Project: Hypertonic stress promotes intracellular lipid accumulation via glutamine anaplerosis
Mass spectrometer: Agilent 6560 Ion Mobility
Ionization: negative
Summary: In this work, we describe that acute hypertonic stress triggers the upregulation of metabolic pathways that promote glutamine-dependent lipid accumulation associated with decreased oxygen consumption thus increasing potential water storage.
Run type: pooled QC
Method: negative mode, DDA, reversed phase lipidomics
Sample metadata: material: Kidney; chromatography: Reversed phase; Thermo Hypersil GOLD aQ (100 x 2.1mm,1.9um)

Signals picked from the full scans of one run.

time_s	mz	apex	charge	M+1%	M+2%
1252	811.0469	3.7e3	-	-	-
1252	503.0127	3.6e3	-	-	-
1252	799.0486	3.5e3	-	-	-
1253	269.0015	5.3e3	-	-	-
1253	403.0146	4.2e3	-	-	-
1253	563.0268	3.7e3	-	-	-
1253	475.0209	3.7e3	-	-	-
1253	669.0372	3.6e3	-	-	-
1253	645.0367	3.6e3	-	-	-
1254	326.9987	4.4e3	-	-	-
1254	675.0365	4.2e3	-	-	-
1254	623.0307	4.1e3	-	-	-
1254	719.0418	3.9e3	-	-	-
1254	457.0150	3.9e3	-	-	-
1254	841.0467	3.8e3	-	-	-
1254	849.0517	3.7e3	-	-	-
1255	649.0296	3.5e3	-	-	-
1256	334.9989	5.0e3	-	-	-
1256	529.0243	4.7e3	-	-	-
1256	451.0081	4.7e3	-	-	-
1256	244.9999	4.3e3	-	-	-
1256	559.0277	4.2e3	-	-	-
1256	599.0311	3.8e3	-	-	-
1256	777.0444	3.8e3	-	-	-
1256	299.0038	3.8e3	-	-	-
1256	869.0516	3.7e3	-	-	-
1256	741.0411	3.7e3	-	-	-
1256	491.0218	3.5e3	-	-	-
1257	483.0198	4.9e3	-	-	-
1257	505.0169	4.7e3	-	-	-
1257	637.0315	4.1e3	-	-	-
1257	715.0384	3.7e3	-	-	-
1257	304.9964	3.5e3	-	-	-
1258	801.0471	4.0e3	-	-	-
1258	273.0153	3.9e3	-	-	-
1258	547.0281	3.9e3	-	-	-
1258	381.0082	3.9e3	-	-	-
1258	343.0024	3.8e3	-	-	-
1258	927.0579	3.8e3	-	-	-
1258	737.0422	3.6e3	-	-	-
1259	363.0064	4.8e3	-	-	-
1259	633.0314	4.7e3	-	-	-
1259	321.0105	4.5e3	-	-	-
1259	485.0179	4.3e3	-	-	-
1259	597.0274	4.2e3	-	-	-
1259	467.0150	4.1e3	-	-	-
1259	313.0048	4.0e3	-	-	-
1259	341.0048	6.8e3	-	-	-
1259	357.0053	4.8e3	-	-	-
1259	246.9998	4.3e3	-	-	-
1259	365.0107	4.2e3	-	-	-
1259	701.0371	4.0e3	-	-	-
1259	489.0196	4.0e3	-	-	-
1259	525.0242	3.8e3	-	-	-
1259	713.0354	3.8e3	-	-	-
1259	336.9965	3.6e3	-	-	-
1260	469.0166	4.5e3	-	-	-
1260	601.0296	4.5e3	-	-	-
1260	577.0210	4.0e3	-	-	-
1260	647.0333	3.9e3	-	-	-
1260	441.0098	3.8e3	-	-	-
1260	1031.0624	3.7e3	-	-	-
1261	463.0176	3.8e3	-	-	-
1261	679.0406	3.7e3	-	-	-
1261	521.0212	3.6e3	-	-	-
1262	331.0031	4.6e3	-	-	-
1262	585.0232	4.5e3	-	-	-
1262	479.0181	4.2e3	-	-	-
1262	507.0207	3.9e3	-	-	-
1262	411.0101	3.9e3	-	-	-
1262	403.0093	3.9e3	-	-	-
1262	653.0315	3.7e3	-	-	-
1262	735.0444	3.7e3	-	-	-
1262	985.0621	3.6e3	-	-	-
1262	443.0106	3.5e3	-	-	-
1262	226.9964	5.0e3	-	-	-
1262	274.9968	4.1e3	-	-	-
1262	335.0064	3.7e3	-	-	-
1262	621.0310	3.6e3	-	-	-
1262	631.0355	3.6e3	-	-	-
1263	296.9968	4.2e3	-	-	-
1263	271.0001	4.0e3	-	-	-
1263	241.0087	3.9e3	-	-	-
1264	715.0310	4.2e3	-	-	-
1264	591.0288	4.0e3	-	-	-
1264	637.0343	3.7e3	-	-	-
1264	861.0530	3.5e3	-	-	-
1264	373.0099	6.9e3	-	-	-
1264	771.0451	4.4e3	-	-	-
1264	303.0052	4.3e3	-	-	-
1264	353.0072	4.2e3	-	-	-
1264	527.0224	4.2e3	-	-	-
1264	321.0048	4.1e3	-	-	-
1264	483.0159	4.1e3	-	-	-
1264	417.0097	4.1e3	-	-	-
1264	349.0080	3.6e3	-	-	-
1264	937.0499	3.5e3	-	-	-
1265	459.0178	4.0e3	-	-	-
1265	813.0489	4.0e3	-	-	-
1265	683.0369	3.9e3	-	-	-
1265	677.0320	3.7e3	-	-	-
1265	751.0440	3.5e3	-	-	-
1265	553.0225	3.5e3	-	-	-
1266	673.0359	4.3e3	-	-	-
1266	561.0278	4.2e3	-	-	-
1266	537.0258	3.9e3	-	-	-
1266	583.0273	3.8e3	-	-	-
1266	475.0133	3.8e3	-	-	-
1266	521.0247	3.5e3	-	-	-
1267	569.0251	4.8e3	-	-	-
1267	449.0144	4.2e3	-	-	-
1267	513.0212	3.8e3	-	-	-
1267	739.0432	3.7e3	-	-	-
1267	817.0461	3.7e3	-	-	-
1267	244.9853	3.6e3	-	-	-
1267	697.0404	3.6e3	-	-	-
1267	889.0527	3.5e3	-	-	-
1268	545.0231	5.1e3	-	-	-
1268	391.0084	4.7e3	-	-	-
1268	317.0028	4.5e3	-	-	-
1268	657.0363	4.2e3	-	-	-
1268	289.0061	4.0e3	-	-	-
1268	244.9993	3.7e3	-	-	-
1268	791.0401	3.7e3	-	-	-
1268	299.0018	3.6e3	-	-	-
1268	759.0424	3.6e3	-	-	-
1268	523.0201	3.6e3	-	-	-
1268	273.0153	3.5e3	-	-	-
1269	401.0056	5.0e3	-	-	-
1269	421.0131	4.4e3	-	-	-
1269	765.0436	4.2e3	-	-	-
1269	283.0019	3.9e3	-	-	-
1269	230.9874	3.5e3	-	-	-
1269	413.0093	4.5e3	-	-	-
1269	837.0488	3.6e3	-	-	-
1269	393.0097	3.5e3	-	-	-
1270	433.0126	5.2e3	-	-	-
1270	355.0106	4.4e3	-	-	-
1270	555.0201	4.4e3	-	-	-
1270	397.0145	3.8e3	-	-	-
1270	264.9910	3.7e3	-	-	-
1270	439.0151	3.7e3	-	-	-
1270	329.0043	3.6e3	-	-	-
1271	515.0213	4.3e3	-	-	-
1271	547.0178	3.9e3	-	-	-
1271	623.0320	3.8e3	-	-	-
1271	409.0104	3.6e3	-	-	-
1272	441.0095	4.2e3	-	-	-
1272	605.0293	4.1e3	-	-	-
1272	347.0033	3.9e3	-	-	-
1272	703.0382	3.7e3	-	-	-
1272	557.0277	3.6e3	-	-	-
1272	917.0571	3.5e3	-	-	-
1273	501.0210	3.6e3	-	-	-
1273	327.0026	3.6e3	-	-	-
1273	315.0086	3.6e3	-	-	-
1274	286.9950	4.9e3	-	-	-
1274	695.0363	4.4e3	-	-	-
1274	435.0113	4.0e3	-	-	-
1274	471.0135	3.8e3	-	-	-
1274	755.0424	3.7e3	-	-	-
1274	589.0290	3.6e3	-	-	-
1274	365.0138	3.5e3	-	-	-
1275	301.0049	5.2e3	-	-	-
1275	427.0138	4.2e3	-	-	-
1275	691.0367	3.8e3	-	-	-
1275	881.0536	3.5e3	-	-	-
1275	765.0464	3.5e3	-	-	-
1276	355.0154	5.1e3	-	-	-
1276	531.0198	4.5e3	-	-	-
1276	263.0094	3.8e3	-	-	-
1276	284.9996	3.8e3	-	-	-
1276	931.0579	3.8e3	-	-	-
1276	999.0624	3.6e3	-	-	-
1276	945.0576	3.5e3	-	-	-
1276	671.0413	3.5e3	-	-	-
1277	276.9950	4.5e3	-	-	-
1277	209.0028	3.9e3	-	-	-
1277	607.0267	3.8e3	-	-	-
1277	611.0299	4.4e3	-	-	-
1277	387.0125	4.2e3	-	-	-
1277	837.0527	3.9e3	-	-	-
1277	749.0436	3.8e3	-	-	-
1277	453.0193	3.7e3	-	-	-
1277	645.0323	3.6e3	-	-	-
1278	286.9986	5.1e3	-	-	-
1278	281.0005	4.8e3	-	-	-
1278	451.0046	4.2e3	-	-	-
1278	407.0070	4.1e3	-	-	-
1278	353.0036	3.9e3	-	-	-
1278	429.0177	3.9e3	-	-	-
1278	317.0061	3.7e3	-	-	-
1278	451.0374	3.6e3	-	-	-
1278	345.0078	3.6e3	-	-	-
1278	252.9910	3.6e3	-	-	-
1279	381.0104	4.4e3	-	-	-
1279	637.0330	4.0e3	-	-	-
1279	641.0272	3.8e3	-	-	-
1279	617.0245	3.8e3	-	-	-
1280	405.0146	6.5e3	-	-	-
1280	307.0024	6.1e3	-	-	-
1280	497.0209	5.2e3	-	-	-
1280	451.0195	4.3e3	-	-	-
1280	537.0235	4.3e3	-	-	-
1280	509.0182	4.2e3	-	-	-
1280	629.0310	4.0e3	-	-	-
1280	541.0244	4.0e3	-	-	-
1280	639.0356	3.9e3	-	-	-
1280	244.9964	3.7e3	-	-	-
1280	989.0633	3.5e3	-	-	-
1280	445.0154	5.5e3	-	-	-
1280	469.0199	4.9e3	-	-	-
1280	192.9904	4.7e3	-	-	-
1280	505.0185	4.7e3	-	-	-
1280	325.0009	4.6e3	-	-	-
1280	355.0112	4.4e3	-	-	-
1280	395.0157	4.4e3	-	-	-
1280	593.0325	4.3e3	-	-	-
1280	254.9877	4.3e3	-	-	-
1280	521.0183	4.2e3	-	-	-
1280	333.0113	4.1e3	-	-	-
1280	715.0428	3.7e3	-	-	-
1280	701.0353	3.7e3	-	-	-
1280	729.0377	3.5e3	-	-	-
1281	226.9958	4.8e3	-	-	-
1281	467.0116	3.9e3	-	-	-
1281	829.0533	3.8e3	-	-	-
1281	603.0267	3.7e3	-	-	-
1282	665.0350	4.2e3	-	-	-
1282	625.0371	4.1e3	-	-	-
1282	681.0338	3.9e3	-	-	-
1282	887.0545	3.8e3	-	-	-
1282	613.0300	3.6e3	-	-	-
1282	250.9956	3.5e3	-	-	-
1282	793.0511	3.5e3	-	-	-
1283	473.0132	4.3e3	-	-	-
1283	803.0471	4.2e3	-	-	-
1283	501.0206	3.5e3	-	-	-
1284	469.0186	4.9e3	-	-	-
1284	479.0209	4.1e3	-	-	-
1284	597.0298	4.2e3	-	-	-
1284	417.0118	4.0e3	-	-	-
1284	587.0264	4.0e3	-	-	-
1284	463.0173	3.7e3	-	-	-
1284	711.0393	3.5e3	-	-	-
1285	447.0201	5.2e3	-	-	-
1285	321.0038	4.7e3	-	-	-
1285	289.0079	4.4e3	-	-	-
1285	467.0181	4.1e3	-	-	-
1285	379.0069	4.0e3	-	-	-
1285	735.0432	3.9e3	-	-	-
1285	823.0455	3.8e3	-	-	-
1285	441.0068	3.8e3	-	-	-
1285	381.0045	3.6e3	-	-	-
1285	527.0273	3.6e3	-	-	-
1285	305.0057	3.6e3	-	-	-
1286	595.0276	4.3e3	-	-	-
1286	511.0236	4.0e3	-	-	-
1286	242.9876	3.9e3	-	-	-
1286	543.0252	3.8e3	-	-	-
1286	703.0482	3.7e3	-	-	-
1287	254.9902	4.0e3	-	-	-
1288	236.9967	4.7e3	-	-	-
1288	631.0277	4.2e3	-	-	-
1288	577.0269	4.1e3	-	-	-
1288	303.0039	4.1e3	-	-	-
1288	691.0360	3.9e3	-	-	-
1288	645.0336	3.8e3	-	-	-
1288	821.0444	3.7e3	-	-	-
1289	335.0064	4.1e3	-	-	-
1289	509.0256	3.8e3	-	-	-
1289	729.0444	3.7e3	-	-	-
1290	369.0009	4.6e3	-	-	-
1290	541.0290	4.2e3	-	-	-
1290	517.0213	3.8e3	-	-	-
1290	304.9977	3.8e3	-	-	-
1290	443.0138	3.7e3	-	-	-
1290	503.0141	3.6e3	-	-	-
1290	579.0280	4.5e3	-	-	-
1290	453.0148	4.5e3	-	-	-
1290	351.0098	4.3e3	-	-	-
1290	591.0315	4.0e3	-	-	-
1290	389.0064	4.0e3	-	-	-
1290	619.0295	4.0e3	-	-	-
1290	559.0279	3.9e3	-	-	-
1290	659.0330	3.7e3	-	-	-
1291	413.0095	4.2e3	-	-	-
1291	715.0379	4.1e3	-	-	-
1291	273.0111	3.9e3	-	-	-
1291	409.0104	3.8e3	-	-	-
1292	224.9977	3.9e3	-	-	-
1292	601.0287	3.9e3	-	-	-
1292	801.0454	3.8e3	-	-	-
1292	847.0513	3.7e3	-	-	-
1292	795.0482	3.6e3	-	-	-
1292	885.0545	3.5e3	-	-	-
1292	231.0050	3.5e3	-	-	-
1293	399.0107	4.5e3	-	-	-
1293	349.0079	3.7e3	-	-	-
1293	381.0099	3.7e3	-	-	-
1293	365.0120	3.6e3	-	-	-
1294	401.0086	6.0e3	-	-	-
1294	357.0038	5.2e3	-	-	-
1294	387.0149	4.8e3	-	-	-
1294	753.0453	3.9e3	-	-	-
1295	295.0017	3.7e3	-	-	-
1295	272.9964	3.5e3	-	-	-
1295	383.0113	5.2e3	-	-	-
1295	363.0087	4.4e3	-	-	-
1295	431.0131	4.3e3	-	-	-
1295	675.0361	3.8e3	-	-	-
1295	595.0214	3.7e3	-	-	-
1295	501.0180	3.6e3	-	-	-
1295	821.0537	3.5e3	-	-	-
1295	262.9936	3.5e3	-	-	-
1296	501.0252	4.3e3	-	-	-
1296	563.0247	4.1e3	-	-	-
1296	298.9946	4.0e3	-	-	-
1296	1057.0705	3.8e3	-	-	-
1297	485.0193	4.8e3	-	-	-
1297	449.0156	4.2e3	-	-	-
1297	871.0510	3.7e3	-	-	-
1297	407.0075	3.5e3	-	-	-
1298	481.0217	4.0e3	-	-	-
1298	361.0071	3.7e3	-	-	-
1298	833.0418	3.6e3	-	-	-
1298	509.0222	3.5e3	-	-	-
1299	549.0212	4.5e3	-	-	-
1299	679.0376	3.9e3	-	-	-
1299	599.0288	3.8e3	-	-	-
1299	503.0216	3.8e3	-	-	-
1299	411.0147	3.7e3	-	-	-
1300	355.0158	5.8e3	-	-	-
1300	433.0128	4.7e3	-	-	-
1300	242.9896	3.9e3	-	-	-
1300	475.0186	3.9e3	-	-	-
1300	431.0078	3.6e3	-	-	-
1301	375.0030	4.0e3	-	-	-
1301	741.0406	3.9e3	-	-	-
1301	397.0104	3.8e3	-	-	-
1301	575.0308	3.8e3	-	-	-
1302	725.0398	4.6e3	-	-	-
1302	493.0211	3.9e3	-	-	-
1302	759.0411	3.8e3	-	-	-
1302	689.0438	3.7e3	-	-	-
1302	313.0047	3.6e3	-	-	-
1303	311.1688	4.9e3	-	-	-
1303	785.0465	3.8e3	-	-	-
1303	421.0148	3.8e3	-	-	-
1304	269.0025	4.1e3	-	-	-
1304	473.0147	4.0e3	-	-	-
1304	835.0503	3.9e3	-	-	-
1304	419.0159	3.7e3	-	-	-
1304	292.9983	3.6e3	-	-	-
1304	751.0420	3.9e3	-	-	-
1304	837.0493	3.7e3	-	-	-
1304	409.0081	3.6e3	-	-	-
1305	319.0019	5.5e3	-	-	-
1305	535.0213	4.1e3	-	-	-
1305	643.0318	3.9e3	-	-	-
1305	254.9944	3.8e3	-	-	-
1305	689.0372	3.7e3	-	-	-
1305	393.0096	3.6e3	-	-	-
1306	291.0061	7.0e3	-	-	-
1306	353.0071	4.7e3	-	-	-
1306	273.1342	4.0e3	-	-	-
1306	321.0064	3.9e3	-	-	-
1306	641.0281	3.9e3	-	-	-
1306	617.0297	3.9e3	-	-	-
1306	789.0455	3.8e3	-	-	-
1306	921.0553	3.5e3	-	-	-
1307	351.0065	5.4e3	-	-	-
1307	747.0411	4.3e3	-	-	-
1307	329.0035	4.1e3	-	-	-
1307	611.0311	4.1e3	-	-	-
1307	757.0432	3.9e3	-	-	-
1307	337.0262	3.8e3	-	-	-
1307	273.0092	3.6e3	-	-	-
1307	541.0191	4.2e3	-	-	-
1307	615.0307	3.9e3	-	-	-
1307	665.0367	3.7e3	-	-	-
1307	507.0218	3.6e3	-	-	-
1308	355.0137	5.5e3	-	-	-
1308	447.0139	4.0e3	-	-	-
1308	523.0200	3.8e3	-	-	-
1308	647.0307	3.8e3	-	-	-
1308	559.0212	3.7e3	-	-	-
1308	515.0255	3.6e3	-	-	-
1308	729.0459	3.6e3	-	-	-
1308	663.0311	3.5e3	-	-	-
1309	241.0088	4.0e3	-	-	-
1309	417.0125	3.9e3	-	-	-
1310	323.0093	5.5e3	-	-	-
1310	284.9991	4.1e3	-	-	-
1310	451.0093	4.1e3	-	-	-
1310	587.0227	3.7e3	-	-	-
1310	503.0163	3.6e3	-	-	-
1311	547.0237	4.4e3	-	-	-
1311	389.0093	4.3e3	-	-	-
1311	297.0001	4.1e3	-	-	-
